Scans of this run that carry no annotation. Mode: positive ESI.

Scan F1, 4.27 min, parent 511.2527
mass/charge,int
127.108,90
167.097,70
203.102,85
211.100,68
211.179,110
221.100,70
227.132,70
245.069,108
246.140,80
247.143,70
249.148,130
275.195,78
289.143,88
321.092,73
349.661,73
362.100,100
382.870,73
388.690,75
391.269,73
392.675,75
429.126,75
440.535,80
491.199,83
493.270,105
508.304,100
509.272,271
509.315,336
511.255,1000

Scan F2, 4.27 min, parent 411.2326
mass/charge,int
81.072,90
88.073,97
94.072,101
100.040,101
109.106,97
177.113,94
181.125,90
186.080,108
187.145,80
195.098,128
198.121,122
206.072,101
211.139,128
212.116,132
212.163,97
264.084,108
278.203,83
283.188,101
285.092,80
342.182,87
359.812,111
369.091,83
371.117,94
383.708,87
391.245,118
409.209,101
409.258,323
411.234,1000

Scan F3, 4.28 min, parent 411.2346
mass/charge,int
93.072,86
97.091,76
99.086,114
107.083,159
145.100,121
149.090,98
171.989,76
195.098,111
222.140,76
228.110,86
249.074,117
252.189,89
257.101,76
267.091,79
281.101,79
287.194,79
308.091,76
310.148,102
318.138,83
340.990,108
349.159,86
355.198,89
371.950,95
374.179,83
376.126,92
384.251,136
409.223,121
411.235,1000

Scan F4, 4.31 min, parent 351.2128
mass/charge,int
99.049,90
101.060,53
123.079,63
132.960,53
137.064,88
144.065,63
157.074,70
165.094,70
173.015,60
181.045,63
191.019,50
195.095,60
207.067,80
217.159,58
223.133,58
229.078,85
251.152,65
262.172,58
270.235,55
278.059,50
279.982,78
300.226,70
315.254,53
336.226,60
338.109,73
349.162,63
349.195,352
351.216,1000

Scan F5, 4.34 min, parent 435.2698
mass/charge,int
111.080,27
165.087,22
174.043,22
174.072,23
200.021,23
211.166,30
245.148,21
256.028,23
263.054,24
264.120,36
273.146,21
275.139,27
276.129,28
296.138,23
309.204,22
328.203,24
349.198,27
349.228,35
363.212,28
374.102,27
389.791,22
397.188,23
399.234,23
404.835,21
412.020,23
417.276,26
433.244,153
435.274,1000

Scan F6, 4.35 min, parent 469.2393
mass/charge,int
97.066,70
99.029,88
121.037,63
125.098,74
133.081,126
135.111,70
148.121,63
151.074,65
157.020,83
167.122,65
173.086,90
189.122,88
210.117,113
226.039,92
236.985,70
297.100,135
329.132,72
331.089,74
368.198,74
373.106,68
382.743,74
401.206,79
428.198,65
431.233,83
432.279,95
438.964,72
467.227,365
469.237,1000

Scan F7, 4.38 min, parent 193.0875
mass/charge,int
91.053,158
100.077,132
103.033,123
107.086,149
119.049,1000
135.045,255
149.073,75
150.932,79
163.073,118
164.960,105
165.092,92
172.087,145
175.032,167

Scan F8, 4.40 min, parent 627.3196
mass/charge,int
109.099,55
117.103,76
123.040,75
168.108,94
173.116,51
177.111,76
187.074,58
191.121,51
227.005,55
246.113,58
294.109,53
347.973,58
371.201,51
395.987,76
471.172,71
512.091,53
542.011,60
544.234,56
572.323,61
594.224,53
604.225,55
623.028,83
624.031,1000
624.325,88
625.049,194
625.273,86
625.323,88
625.377,61

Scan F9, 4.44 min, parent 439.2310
mass/charge,int
89.057,42
99.044,50
125.063,27
139.049,28
175.112,32
191.122,30
227.122,42
233.150,39
241.108,31
245.069,33
253.028,30
267.123,28
271.127,40
294.106,53
312.130,60
322.134,37
333.654,63
334.118,28
342.135,33
422.255,57
423.127,100
436.274,36
436.914,29
437.125,29
437.251,107
437.278,72
437.314,30
439.231,1000

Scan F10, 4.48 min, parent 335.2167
mass/charge,int
89.062,61
121.103,43
149.024,54
157.075,59
160.076,74
167.070,43
169.198,59
181.050,43
182.126,72
189.112,47
194.247,61
197.077,54
198.086,43
229.139,54
233.224,61
255.177,56
261.177,65
262.162,57
275.041,43
293.083,72
299.204,45
312.098,45
315.117,43
317.194,57
333.174,111
333.203,147
333.236,43
335.218,1000

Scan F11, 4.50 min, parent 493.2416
mass/charge,int
99.043,94
101.071,128
102.068,91
124.996,85
147.039,99
158.091,102
205.144,97
209.154,139
219.137,91
229.947,88
249.109,202
261.102,94
261.128,88
301.175,139
306.119,116
307.190,111
308.137,85
333.165,82
434.238,94
443.979,94
448.999,97
477.371,99
490.296,108
491.226,139
491.268,108
491.297,284
491.339,128
493.238,1000

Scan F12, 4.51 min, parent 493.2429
mass/charge,int
103.073,55
118.093,59
164.106,63
193.130,55
213.143,59
230.076,57
247.130,110
249.112,155
268.164,94
307.186,67
318.169,63
324.270,67
345.051,57
360.197,76
361.282,67
382.198,67
403.704,104
404.028,55
413.093,57
417.129,59
437.235,70
442.752,65
459.220,84
466.903,67
475.271,68
490.219,59
491.306,327
493.242,1000

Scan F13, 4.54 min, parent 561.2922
mass/charge,int
89.059,223
90.064,243
127.077,194
133.078,291
157.087,340
168.107,320
177.108,286
181.059,199
199.098,282
213.109,461
225.113,199
227.126,1000
235.140,248
370.186,228
373.189,272
374.198,252
383.202,252
387.203,582
401.210,490
441.187,233
525.262,592
525.338,316
543.256,272
543.288,544
544.303,369
548.275,199
558.346,257
559.325,879

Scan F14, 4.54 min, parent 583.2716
mass/charge,int
133.085,152
143.103,116
177.113,103
179.073,116
194.132,113
220.130,119
269.897,185
307.203,106
321.101,136
348.202,103
369.259,136
371.088,132
379.209,119
388.148,126
423.197,126
469.201,159
482.771,119
509.073,103
517.315,176
563.073,116
567.293,122
580.000,139
580.356,159
581.018,106
581.255,142
581.320,225
581.362,341
583.275,1000

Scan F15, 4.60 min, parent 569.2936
mass/charge,int
103.077,103
125.095,49
131.089,51
149.004,51
249.101,61
253.147,63
255.099,55
259.086,51
277.143,64
320.706,48
324.678,55
325.171,51
328.317,48
381.191,96
395.208,75
396.208,60
409.218,67
415.238,67
427.231,48
517.324,51
521.276,48
540.025,51
555.272,67
566.293,79
567.285,79
567.318,81
567.402,52
569.295,1000

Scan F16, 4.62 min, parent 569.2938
mass/charge,int
101.056,41
115.076,44
166.084,57
168.046,42
204.108,39
211.093,63
213.116,41
227.169,48
238.147,38
243.123,47
272.103,39
281.211,38
283.038,41
297.689,51
302.893,42
359.214,49
381.192,41
409.036,38
409.190,82
410.189,48
494.281,41
495.277,38
549.004,47
554.558,56
566.372,73
567.277,93
567.368,44
569.295,1000

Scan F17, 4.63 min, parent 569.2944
mass/charge,int
89.057,122
122.057,60
125.099,68
133.086,83
167.096,68
184.104,68
193.119,70
196.990,64
217.085,66
251.130,117
261.121,56
289.167,56
317.215,60
343.199,66
371.247,60
379.133,94
381.184,62
395.217,60
396.219,64
457.158,75
504.302,79
531.431,66
566.291,105
566.370,156
567.292,98
567.470,79
567.549,58
569.295,1000

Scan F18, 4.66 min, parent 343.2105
mass/charge,int
88.072,109
97.024,89
99.078,77
107.089,80
109.102,77
128.984,102
134.004,73
158.966,70
161.003,73
176.067,105
203.107,77
208.971,83
213.005,73
224.036,109
240.230,131
241.014,73
241.241,99
253.056,77
275.091,83
276.110,67
282.105,77
290.113,67
311.091,83
326.244,169
333.161,67
341.259,169
341.319,303
343.207,1000

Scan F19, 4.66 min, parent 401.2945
mass/charge,int
113.093,451
114.057,380
115.957,774
119.084,451
133.969,1000
155.075,380
171.095,380
185.114,380
189.092,394
215.095,535
220.962,422
261.224,507
283.133,394
287.128,521
302.163,380
315.980,394
319.008,479
327.288,394
356.999,690
365.997,436
366.994,465
368.003,606
372.173,465
376.991,958
377.999,662
383.285,422
399.193,493
399.236,887

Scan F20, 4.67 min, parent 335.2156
mass/charge,int
83.084,81
111.082,36
116.038,33
117.998,33
132.961,45
135.011,41
135.117,41
137.135,38
145.100,38
149.096,38
178.079,33
182.059,33
200.024,51
217.077,41
229.135,36
243.141,43
247.052,53
270.201,41
271.214,43
281.095,36
294.998,51
305.111,36
305.171,40
313.203,56
317.212,48
333.170,141
333.204,149
335.220,1000

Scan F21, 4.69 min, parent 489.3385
mass/charge,int
109.071,81
115.040,87
115.076,87
133.083,235
151.068,107
156.072,90
159.003,90
173.087,87
183.009,93
197.128,93
207.040,93
215.057,81
223.120,96
285.100,81
307.022,99
313.223,93
335.092,87
371.207,133
376.727,142
398.243,87
417.183,84
436.366,96
442.753,87
448.801,87
487.216,197
487.279,165
487.310,226
489.336,1000

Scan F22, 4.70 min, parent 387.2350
mass/charge,int
95.080,58
97.100,51
119.085,61
135.079,68
136.932,49
141.089,54
154.973,58
159.123,51
171.071,75
195.146,117
211.092,95
224.946,56
230.077,63
230.940,66
235.081,68
253.003,66
263.079,71
270.086,54
275.124,68
290.105,51
296.265,63
301.195,75
322.275,56
350.149,54
378.199,90
379.179,68
385.305,85
387.236,1000

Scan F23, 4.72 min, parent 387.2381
mass/charge,int
98.984,78
113.071,85
121.103,109
155.087,88
179.108,82
193.087,78
193.121,99
203.018,78
213.130,95
214.970,75
245.108,78
251.029,112
255.085,78
297.246,82
308.301,136
310.016,75
314.142,75
319.183,78
331.194,88
335.077,95
339.034,78
357.197,105
369.226,143
376.255,122
385.169,105
385.228,116
385.258,214
387.235,1000

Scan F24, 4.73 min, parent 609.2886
mass/charge,int
117.088,221
133.087,210
161.121,88
173.093,76
189.109,187
197.076,104
205.123,92
225.113,90
243.089,76
245.071,120
259.210,78
261.096,104
269.143,90
281.070,101
295.168,99
326.201,106
421.213,212
423.201,104
425.146,97
453.239,124
517.497,90
528.047,81
534.822,81
553.847,81
591.300,83
606.371,191
607.329,233
609.285,1000

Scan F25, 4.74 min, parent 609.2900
mass/charge,int
124.081,91
133.083,95
191.130,44
217.142,38
237.140,37
253.162,46
295.153,44
310.187,43
321.164,35
395.178,41
395.658,36
421.193,43
422.183,39
423.199,75
425.211,37
435.199,46
540.292,39
547.713,36
555.279,50
568.258,36
591.348,45
606.298,50
606.353,38
606.399,62
607.269,111
607.305,116
607.352,111
609.286,1000

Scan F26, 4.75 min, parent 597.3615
mass/charge,int
115.074,474
131.081,201
177.107,240
181.041,266
183.794,195
221.112,201
221.135,227
222.072,195
223.027,188
283.164,188
294.173,312
305.116,221
319.136,208
335.202,201
361.201,253
379.110,227
388.025,201
409.189,221
415.205,201
420.187,214
423.197,357
434.256,325
455.193,338
461.753,234
544.201,221
594.821,208
595.191,227
595.342,1000

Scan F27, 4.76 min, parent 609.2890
mass/charge,int
89.059,142
125.096,136
147.101,94
176.000,100
204.137,100
207.096,94
207.130,106
221.137,103
259.077,97
292.901,115
297.142,97
335.229,136
349.210,100
352.199,97
381.231,97
390.133,103
397.045,109
404.712,100
423.200,115
435.214,100
564.349,124
589.351,100
606.368,196
606.423,100
607.272,151
607.343,302
607.402,97
609.289,1000

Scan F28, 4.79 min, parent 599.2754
mass/charge,int
89.058,151
115.069,73
119.081,73
124.012,80
133.084,216
173.118,73
175.141,96
184.122,85
185.040,128
209.046,145
227.059,76
227.124,89
235.084,101
242.158,110
253.082,101
272.172,76
283.122,83
313.115,76
327.202,83
411.176,232
425.183,78
438.199,83
440.161,80
457.174,78
582.281,78
596.351,80
597.291,204
599.269,1000

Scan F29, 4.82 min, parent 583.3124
mass/charge,int
103.076,50
127.077,39
133.083,115
171.137,117
173.096,41
179.151,43
189.025,45
193.086,42
227.125,54
233.140,58
265.156,41
300.295,64
307.156,50
373.218,75
395.200,68
399.197,47
409.214,117
452.240,45
459.311,51
479.167,41
547.303,43
558.020,45
563.347,54
580.009,42
580.317,108
581.289,89
581.339,81
583.313,1000

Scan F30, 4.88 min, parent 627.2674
mass/charge,int
125.093,104
133.087,57
175.096,94
177.114,56
191.125,72
213.042,62
213.114,178
227.057,81
227.129,212
227.926,61
245.072,69
253.068,72
263.085,101
301.086,85
319.191,67
415.169,56
439.168,364
453.181,96
457.170,129
465.256,67
542.018,114
622.025,97
623.037,93
623.701,57
624.033,588
624.369,96
625.320,282
627.267,1000
